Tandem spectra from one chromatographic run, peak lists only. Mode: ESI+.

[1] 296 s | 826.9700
809.1384:100 808.2194:62 580.4902:22 657.0624:22 746.3830:21 765.1917:21 406.1572:17 725.7312:16 711.1403:15 795.1593:15 791.0554:15 537.9495:13 466.2207:13 782.2667:13 518.1472:10 747.3371:10 542.0159:10 611.4926:9 438.1841:9 745.2567:9 314.8630:9 427.4152:9 721.3972:8 522.4064:8 430.9315:8 783.0347:8 683.5536:8 807.1993:8 461.3419:8 664.0667:8 722.2470:8 481.0124:7 767.2834:7 712.0291:7 569.2210:7 615.7648:7

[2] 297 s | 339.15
321.1272:100 322.1042:36 293.0471:28 295.0193:14 277.0498:12 303.0343:11 279.0978:8 280.1384:8 294.2525:7 311.2802:7 275.1879:6 259.0093:6 278.0836:5 309.2518:4 306.9806:3 251.0375:3 265.1166:3 208.1940:3 281.1983:3 329.9891:3 249.9055:2 276.2946:2 240.9965:2 283.2675:2 263.1812:2 304.1070:2 176.9211:2 235.0688:2 297.1833:2 295.9593:2

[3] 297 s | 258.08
239.9940:100 183.9851:60 149.9463:58 181.9686:36 101.9705:29 152.0211:26 239.1460:22 214.1341:20 212.0608:16 182.9324:15 222.0161:15 198.0071:14 241.0339:13 213.0689:11 230.1384:11 211.0676:8 216.0776:8 151.0376:8 103.0300:8 196.9087:7 226.0254:7 104.0178:6 225.1908:5 172.9459:5 185.0526:5 76.0177:5 223.0004:4 149.0619:4 193.9469:4 115.9986:4 204.1121:4 218.0638:3 170.1320:3 227.9692:3 181.0273:3 172.1414:3

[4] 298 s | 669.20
651.1547:100 651.9985:29 625.1453:23 633.0709:20 624.1578:13 650.1360:12 634.0743:11 660.1691:9 623.2352:8 614.8954:8 629.0358:8 301.2553:7 609.0523:7 606.9393:6 516.9389:6 523.1337:6 619.9910:6 605.3926:6 505.1656:5 304.1885:5 466.3220:4 637.1129:4 587.1652:4 555.0665:4 484.1475:4 589.2161:4 641.4983:4 464.3463:4 451.1563:4 255.2251:4 266.9776:3 636.5474:3 631.2111:3 632.2072:3 598.9683:3 544.2361:3

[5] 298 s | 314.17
296.0838:100 297.0834:17 268.2133:10 277.9827:9 254.1250:8 255.1065:8 270.2346:8 252.1972:6 286.1210:5 239.9906:4 250.1500:3 253.0190:3 284.2523:3 150.0431:3 269.1173:3 222.1568:2 179.9563:2 219.0869:2 238.9288:2 198.0320:2 224.1589:2 178.0917:2 282.1995:2

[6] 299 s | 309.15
291.1357:100 265.0858:19 292.0426:18 290.1792:11 273.1101:7 247.0968:6 263.1232:6 264.1026:6 250.1693:4 248.0777:4 249.0631:4 245.0704:4 281.0419:4 262.1888:3 274.0205:3 156.1257:3 228.9909:3 280.1707:2 235.2228:2 206.0817:2 236.0244:2 191.1328:2 279.0765:2

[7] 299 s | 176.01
158.0334:100 101.9064:35 130.0267:32 159.0111:31 134.0703:23 148.1126:18 132.9911:17 157.0615:14 160.9409:10 115.9535:9 130.8336:9 144.1304:9 135.0372:7 100.9501:7 121.9381:5 129.0951:5 59.9057:5 159.9313:4 119.8544:4 113.9844:4 141.1640:4 93.8946:4 90.0557:4 146.9325:3 109.9697:3 166.1369:3 102.9254:2 88.8812:2 111.9150:2

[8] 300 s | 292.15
274.0818:100 275.0463:18 248.0787:10 246.0567:8 247.0079:6 256.0856:5 264.1653:5 230.2099:4 95.9564:4 228.2121:3 257.1678:3 233.0386:3 250.0229:3 204.0621:2 202.2410:2 232.1005:2 203.1806:2

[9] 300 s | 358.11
340.0203:100 341.0453:39 339.1243:17 314.2100:12 322.0590:10 323.0788:9 312.1486:9 313.1532:7 298.1193:5 296.1237:4 315.1539:4 256.2187:4 286.2284:3 268.1024:3 297.1059:3 349.0063:3 304.9039:3 293.9756:3 302.0509:3 276.1239:3 311.2449:3 284.1451:2 321.2747:2 285.0367:2 304.1161:2 228.0129:2 299.2848:2 270.0829:2 331.1062:2 257.1646:2

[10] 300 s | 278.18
260.1496:100 260.9591:17 234.1163:15 232.1339:15 242.1284:9 218.0163:8 235.1994:7 250.0816:6 204.0203:6 236.0750:6 174.0100:6 214.1049:5 233.1542:5 246.2286:4 216.0101:3 190.2092:3 248.1243:3 176.1344:3 202.1838:3 218.9686:3 192.1423:3 243.0409:2 205.0164:2 166.1404:2

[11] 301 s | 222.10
148.0154:100 101.9788:21 204.0213:15 179.9774:7 87.9770:6 129.9614:4 146.9439:4 203.0091:3 161.9461:2 104.8747:2 157.9980:2

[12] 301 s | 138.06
95.9192:100 119.9076:86 109.9666:81 121.0834:42 111.0539:40 96.8843:32 94.8751:17 81.8896:12 130.0376:11 84.0139:10 92.8714:5 68.0806:3 98.0740:3 123.0718:3

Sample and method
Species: Ircinia campana
MS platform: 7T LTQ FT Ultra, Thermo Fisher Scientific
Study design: Dissolved organic matter in reef seawater was profiled to test how sponge metabolism changes its composition. Seawater entering (inhalant) and exiting (exhalent) two Caribbean sponge species was compared with off reef seawater.
Sample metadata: material: seawater dissolved organic matter extract; setting: near-shore hard bottom reef; treatment: exhalent seawater; method: reverse phase LC, positive ESI, FT-ICR
Data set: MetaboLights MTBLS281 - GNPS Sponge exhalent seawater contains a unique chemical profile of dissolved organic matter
